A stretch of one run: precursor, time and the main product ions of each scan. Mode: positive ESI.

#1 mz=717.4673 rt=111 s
INTENSE (above 30% of base peak): 102.0582,129.1018,187.1056,203.0967,213.1255,215.1384,217.1186,229.1181,229.1563,230.1119,231.0964,244.1275,245.0797,247.1306,355.1577,428.2079,477.1894,715.3494

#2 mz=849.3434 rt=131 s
INTENSE (above 30% of base peak): 229.1544,245.0763,262.1024,475.1685,588.2490,849.3423
MODERATE (5-30%): 203.1019,230.1579,231.0979,242.1491,244.0925,346.1230,358.1600,375.1844,457.1541,560.2552,570.2369,716.3093

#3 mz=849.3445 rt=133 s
INTENSE (above 30% of base peak): 229.1545
MODERATE (5-30%): 230.1142,230.1567,231.0998,242.1495,245.0774,262.1024,346.1249,358.1590,375.1852,474.1849,475.1661,476.1675,560.2540,588.2473,716.3064,847.2823,849.3434

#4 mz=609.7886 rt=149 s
INTENSE (above 30% of base peak): 215.1390
MODERATE (5-30%): 147.1141,167.0810,169.1336,195.0770,196.0601,213.0862,216.1413,217.1328,226.1550,227.1122,244.1290,244.1653,245.1276,259.0755,277.0843,488.2858
FAINT (below 5%): 245.1677

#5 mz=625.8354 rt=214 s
INTENSE (above 30% of base peak): 623.0322
MODERATE (5-30%): 110.0724,169.1332,183.1488,197.1278,199.1083,201.1242,229.1546,235.1188,266.1244,316.1854,326.2061,363.1775,413.2381,414.2411,541.0085,622.0280,624.0332

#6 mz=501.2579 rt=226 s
INTENSE (above 30% of base peak): 155.0816,183.1495,213.0873,230.1139
MODERATE (5-30%): 120.0808,133.0616,136.0755,217.1330,229.1548,231.1162,233.1292,240.1702,245.1277,252.1345,261.1230,301.1910,337.2226,365.2159

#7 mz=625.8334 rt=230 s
INTENSE (above 30% of base peak): 622.0280,623.0318,624.0326
MODERATE (5-30%): 183.1484,217.1326,229.1537,235.1197,245.1288,266.1247,316.1861,326.2062,360.1905,363.1774,413.2390,478.9885,540.0040,541.0081,559.0209

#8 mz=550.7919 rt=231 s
INTENSE (above 30% of base peak): 183.1490,230.1137,337.2224
MODERATE (5-30%): 133.0610,136.0762,155.0820,211.1440,213.0865,217.1337,231.1162,235.1439,240.1708,245.1281,252.1341,263.1387,365.2181,399.2025,439.2890

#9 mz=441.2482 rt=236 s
INTENSE (above 30% of base peak): 110.0716,116.0710,129.1011,182.0828,197.1286,229.1550,240.1944,266.1645,288.1251
MODERATE (5-30%): 120.0810,130.0652,169.1339,183.0849,183.1505,222.0999,267.1685,287.1178,289.1318

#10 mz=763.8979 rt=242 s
INTENSE (above 30% of base peak): 244.1296
MODERATE (5-30%): 147.0768,183.1480,211.1431,217.1326,227.1026,229.1537,235.1440,245.1304,252.1319,263.1390,282.1070,326.2055,337.2242,360.1907,365.2178,609.3378,656.3213

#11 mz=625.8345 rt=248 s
INTENSE (above 30% of base peak): 229.1547,623.0310
MODERATE (5-30%): 167.0803,183.1482,212.1028,235.1199,266.1230,281.1493,309.1434,413.2387,540.0051,541.0076,622.0291,624.0332
FAINT (below 5%): 110.0717,230.1571,363.1764,477.9892

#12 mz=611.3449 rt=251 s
INTENSE (above 30% of base peak): 197.1279,245.1129
MODERATE (5-30%): 86.0968,120.0812,169.1349,195.1120,198.1305,217.1321,229.1553,246.1167,296.1944,326.2083,342.1795,395.2638,427.2692,455.2646,492.3178,583.3199

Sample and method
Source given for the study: environmental samples
Acquired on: maXis
Preparation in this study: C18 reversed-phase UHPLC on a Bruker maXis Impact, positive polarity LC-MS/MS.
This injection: material: bacterial isolate; setting: cave
Dataset: Cave Bacteria Metabolic Profiling
Tags: Cave Bacteria
